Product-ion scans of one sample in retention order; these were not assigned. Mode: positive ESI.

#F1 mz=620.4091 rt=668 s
620.409: 100.0
618.464: 3.9
617.469: 4.2
377.211: 5.0
321.237: 3.8
221.140: 3.1
177.112: 4.1
144.074: 4.2
133.088: 3.9

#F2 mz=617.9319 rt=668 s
615.440: 79.8
421.240: 47.9
377.217: 52.1
333.183: 41.8
188.099: 41.1
177.111: 100.0
144.076: 83.0
133.086: 79.4

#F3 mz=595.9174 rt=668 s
569.314: 31.3
507.260: 28.1
419.229: 28.9
377.218: 47.1
333.186: 50.0
271.257: 27.9
177.111: 100.0
166.087: 91.3
144.076: 69.4
133.085: 69.4

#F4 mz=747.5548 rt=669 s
747.555: 100.0
745.494: 3.0

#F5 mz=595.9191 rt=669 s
569.318: 36.4
271.265: 39.7
221.134: 57.3
177.109: 62.4
169.193: 39.4
144.076: 66.8
133.086: 100.0

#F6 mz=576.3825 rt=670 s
576.383: 100.0
569.316: 2.4
529.366: 2.0
419.220: 2.4
377.210: 2.9
188.103: 2.1
177.109: 3.6
144.074: 5.0
133.085: 4.8

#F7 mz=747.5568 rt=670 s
747.556: 100.0
745.514: 3.2
184.071: 2.2

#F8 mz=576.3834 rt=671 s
576.384: 100.0
525.288: 2.2
377.213: 2.6
375.197: 2.1
221.139: 2.1
177.110: 6.4
166.090: 2.3
144.076: 4.4
133.086: 5.7

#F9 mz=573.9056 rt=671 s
571.408: 69.3
421.241: 51.7
377.216: 71.5
188.103: 45.7
177.108: 100.0
166.088: 48.7
144.076: 68.6
133.084: 79.4

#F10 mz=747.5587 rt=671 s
747.558: 100.0
745.530: 2.1
744.533: 2.4

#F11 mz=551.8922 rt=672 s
525.287: 33.8
501.341: 35.4
377.218: 34.9
333.183: 33.3
282.278: 23.6
232.129: 25.7
221.138: 23.9
188.102: 33.1
177.113: 84.0
166.089: 30.9
144.076: 100.0
133.086: 75.9
102.067: 26.3

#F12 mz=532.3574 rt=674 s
532.357: 100.0
529.411: 3.5
377.208: 4.1
333.190: 4.0
222.139: 2.9
177.110: 4.9
166.091: 2.9
144.077: 3.1
133.087: 5.4

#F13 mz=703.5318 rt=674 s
703.532: 100.0
700.498: 2.7

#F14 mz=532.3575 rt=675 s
532.357: 100.0
525.291: 5.3
377.212: 5.2
177.112: 3.7
166.087: 4.0
144.075: 5.8
133.087: 8.0

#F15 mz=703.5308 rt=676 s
703.532: 100.0
701.463: 3.5

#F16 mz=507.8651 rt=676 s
481.258: 70.9
377.226: 54.4
177.110: 100.0
144.075: 85.4
133.086: 98.1

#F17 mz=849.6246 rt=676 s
849.627: 100.0
847.575: 4.6

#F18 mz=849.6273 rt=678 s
849.625: 100.0
807.995: 5.0

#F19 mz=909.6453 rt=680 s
909.649: 100.0

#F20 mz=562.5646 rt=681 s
562.563: 100.0
560.440: 7.5
560.379: 4.1
559.448: 6.3
485.378: 7.9
324.329: 3.6
283.281: 8.1
282.281: 33.3
281.294: 77.9

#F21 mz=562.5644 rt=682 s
562.565: 100.0
560.444: 3.7
560.387: 8.9
559.445: 7.7
485.380: 9.9
309.326: 4.0
283.284: 6.6
282.281: 34.1
281.293: 71.8
199.129: 4.8

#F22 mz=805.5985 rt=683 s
805.598: 100.0

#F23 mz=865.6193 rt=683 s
865.620: 100.0

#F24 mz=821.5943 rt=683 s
821.593: 100.0

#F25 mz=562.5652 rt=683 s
562.565: 100.0
560.888: 4.1
560.369: 3.5
559.435: 3.9
485.385: 11.2
395.220: 4.6
309.322: 3.8
283.283: 8.5
282.280: 44.6
281.294: 94.6
199.131: 6.0
142.939: 3.3

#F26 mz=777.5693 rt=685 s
777.569: 100.0
775.539: 1.9
184.073: 1.2

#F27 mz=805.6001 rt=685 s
805.602: 100.0
184.074: 2.9

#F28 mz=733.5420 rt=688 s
733.540: 100.0
731.523: 0.8
731.502: 1.0
184.072: 0.7
133.086: 0.5

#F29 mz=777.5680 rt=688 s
777.568: 100.0
775.548: 1.7

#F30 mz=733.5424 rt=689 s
733.543: 100.0
731.530: 1.0
184.075: 0.8
133.088: 0.9

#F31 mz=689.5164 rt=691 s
689.517: 100.0
687.494: 1.0

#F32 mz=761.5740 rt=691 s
761.572: 100.0
184.072: 15.6

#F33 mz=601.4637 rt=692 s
601.463: 100.0
601.340: 0.8
601.199: 0.7

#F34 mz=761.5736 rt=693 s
761.573: 100.0
184.072: 11.8

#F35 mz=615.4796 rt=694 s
615.478: 100.0
613.418: 3.6
283.262: 5.7

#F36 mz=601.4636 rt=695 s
601.464: 100.0
599.449: 2.3

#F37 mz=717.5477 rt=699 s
717.548: 100.0
516.485: 4.0
263.253: 4.6
262.252: 14.6
250.252: 6.1
165.053: 3.6

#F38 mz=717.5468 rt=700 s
717.547: 100.0
533.386: 2.3
263.260: 6.1
262.255: 3.2
227.127: 2.9

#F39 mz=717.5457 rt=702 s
717.545: 100.0
397.215: 2.9
227.127: 5.1

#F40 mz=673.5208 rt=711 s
673.520: 100.0
671.498: 4.6

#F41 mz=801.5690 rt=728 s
801.566: 100.0
228.204: 6.0
227.200: 5.1

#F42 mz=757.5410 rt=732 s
757.541: 100.0
229.218: 2.6
228.202: 2.7
227.196: 3.4
184.075: 2.6

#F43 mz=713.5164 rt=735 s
713.515: 100.0
711.522: 2.3
228.202: 2.7
227.199: 2.9

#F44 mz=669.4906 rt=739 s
669.491: 100.0
309.278: 6.0
284.260: 3.5
283.261: 7.2
177.114: 3.7
133.086: 4.8

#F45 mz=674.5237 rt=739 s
674.524: 100.0
672.504: 12.5
671.497: 21.4

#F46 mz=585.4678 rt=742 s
585.469: 100.0
583.450: 16.1
282.273: 5.2

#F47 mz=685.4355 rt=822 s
685.435: 100.0
683.546: 4.7

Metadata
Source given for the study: Homo sapiens
Mass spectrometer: maXis
Health: asthma
Material: child mattress dust
Project: Mattress Dust
